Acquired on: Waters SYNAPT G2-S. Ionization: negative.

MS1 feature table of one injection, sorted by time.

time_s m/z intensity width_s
765 434.855 2.4e2 28
765 686.745 1.9e2 49
765 766.752 1.2e2 60
769 250.144 5.4e2 60
769 197.963 3.6e2 36
769 239.067 3.3e2 104
769 338.866 3.3e2 148
769 183.012 3.2e2 28
769 796.753 2.0e2 36
769 172.942 1.9e2 33
772 351.220 6.6e2 28
772 752.728 5.1e2 28
772 395.129 2.6e2 33
772 185.007 2.1e2 20
772 795.711 1.8e2 23
772 758.808 1.8e2 23
777 138.020 4.2e2 173
777 294.184 2.8e2 32
777 349.912 2.4e2 48
777 506.788 1.4e2 41
780 764.760 6.3e2 80
780 558.803 4.5e2 40
780 380.158 3.1e2 36
780 137.891 1.2e2 68
785 135.895 4.9e2 88
785 311.201 2.2e2 101
785 417.882 2.2e2 20
785 340.861 1.9e2 36
785 512.917 1.9e2 16
788 516.815 4.8e2 136
788 256.902 2.7e2 60
788 822.703 2.6e2 32
788 653.806 2.3e2 43
793 736.750 1.1e3 20
793 280.907 8.8e2 52
793 820.712 7.9e2 23
793 266.933 6.3e2 20
793 710.749 6.1e2 56
793 418.879 6.0e2 20
793 265.949 4.9e2 15
793 822.714 4.2e2 52
797 584.803 1.3e3 23
797 129.976 1.3e3 68
797 678.801 1.2e3 15
797 706.801 1.1e3 20
797 537.886 8.5e2 15
797 637.823 7.5e2 15
797 848.723 7.5e2 15
797 470.894 7.4e2 15
797 322.892 6.8e2 80
797 730.810 6.1e2 15
797 668.763 5.7e2 48
797 748.787 5.6e2 15
797 689.838 5.5e2 20
797 254.905 5.0e2 71
797 712.744 5.0e2 48
797 586.804 4.3e2 12
797 721.787 4.2e2 35
797 528.849 4.1e2 37
797 574.773 3.0e2 24
797 728.723 2.9e2 56
797 726.725 2.8e2 20
797 350.896 2.7e2 63
800 410.859 1.9e2 28
805 325.183 1.6e3 32
805 114.989 7.5e2 20
808 421.224 1.2e3 12
808 136.862 9.0e2 21
808 129.936 7.9e2 12
808 135.970 7.0e2 20
808 340.834 6.6e2 16
808 353.199 6.6e2 24
808 235.908 6.6e2 16
808 102.971 6.5e2 16
808 324.860 5.7e2 23
808 191.918 5.0e2 16
808 261.871 2.6e2 36
813 280.621 1.6e3 20
813 136.893 1.5e3 23
813 168.989 9.4e2 28
813 184.876 8.2e2 20
813 238.077 7.7e2 16
813 186.874 6.3e2 13
813 120.938 4.5e2 28
817 224.061 9.3e2 16
817 173.871 8.6e2 28
817 149.994 7.3e2 40
817 268.868 4.9e2 25
817 246.073 4.9e2 20
817 250.840 3.3e2 41
817 172.884 1.7e2 28
821 143.935 7.8e2 44
821 311.831 5.5e2 44
821 443.830 5.3e2 25
821 247.893 4.0e2 16
821 407.814 3.8e2 25
821 265.826 3.3e2 48
821 244.880 3.2e2 52
821 178.948 3.0e2 40
821 416.845 2.7e2 52
821 459.823 2.5e2 25
821 289.935 2.3e2 60
825 263.865 1.0e3 23
825 291.882 9.9e2 33
825 135.902 7.9e2 23
825 492.800 7.6e2 16
825 206.972 7.4e2 36
825 218.868 7.3e2 23
825 237.907 6.8e2 44
825 185.884 6.7e2 28
825 166.910 6.3e2 23
825 278.852 6.0e2 39
825 211.908 5.7e2 75
825 225.897 5.5e2 40
825 117.936 5.4e2 36
825 229.874 5.2e2 23
825 233.931 4.7e2 28
825 605.758 4.7e2 33
825 495.738 4.6e2 31
825 576.755 4.4e2 35
825 241.898 4.1e2 39
825 618.784 4.1e2 31
825 148.900 4.0e2 41
825 342.825 3.9e2 25
825 391.838 3.4e2 33
825 260.862 3.0e2 20
825 308.865 2.9e2 28
828 488.827 1.4e3 28
828 240.905 1.1e3 39
828 350.857 1.1e3 23
828 294.829 1.0e3 40
828 418.845 7.5e2 15
828 359.870 7.5e2 25
828 163.941 7.2e2 44
828 463.765 4.4e2 28
828 550.793 3.7e2 31
828 193.918 3.6e2 31
828 388.800 3.5e2 25
828 595.697 3.5e2 35
828 776.632 3.3e2 28
828 346.839 3.3e2 51
828 149.928 3.2e2 44
828 178.977 3.2e2 59
828 137.898 3.0e2 23
828 375.842 3.0e2 20
828 456.788 2.5e2 48
828 379.818 2.4e2 39
828 507.873 2.0e2 39
828 445.831 1.8e2 28
828 452.812 1.8e2 36
828 225.868 1.6e2 28
828 673.742 1.4e2 20
833 149.907 1.1e3 44
833 271.874 8.0e2 60
833 241.905 6.1e2 35
833 395.779 4.9e2 33
833 439.887 4.7e2 52
833 428.794 4.2e2 43
833 423.817 3.8e2 31
833 574.759 3.6e2 31
833 624.800 3.4e2 39
833 245.874 2.7e2 31
833 147.935 2.1e2 21
833 563.726 2.1e2 20
833 495.844 2.1e2 36
833 162.933 1.9e2 36
833 556.749 1.7e2 28
833 631.710 1.4e2 24
836 556.814 6.4e2 31
836 161.925 5.1e2 39
836 582.772 4.1e2 56
836 354.833 3.8e2 60
836 227.883 3.2e2 36
836 272.880 3.0e2 23
836 591.721 2.3e2 39
836 543.790 2.2e2 48
836 392.778 1.9e2 24
836 673.677 1.8e2 33
836 564.771 1.4e2 31
841 492.804 7.4e2 44
841 357.832 5.8e2 28
841 196.914 5.1e2 43
841 391.843 4.3e2 36
841 191.936 3.5e2 36
841 531.756 3.4e2 31
841 285.907 2.9e2 44
841 496.781 2.9e2 33
841 659.705 2.7e2 28
841 199.942 2.2e2 28
841 560.790 1.8e2 44
841 409.841 1.5e2 56
841 222.844 1.3e2 36
845 369.860 3.4e2 52
845 549.804 1.6e2 48
845 371.836 1.3e2 39
845 410.780 1.3e2 47
849 381.832 3.2e2 24
849 421.812 3.2e2 31
849 240.870 2.4e2 15
849 261.888 2.1e2 33
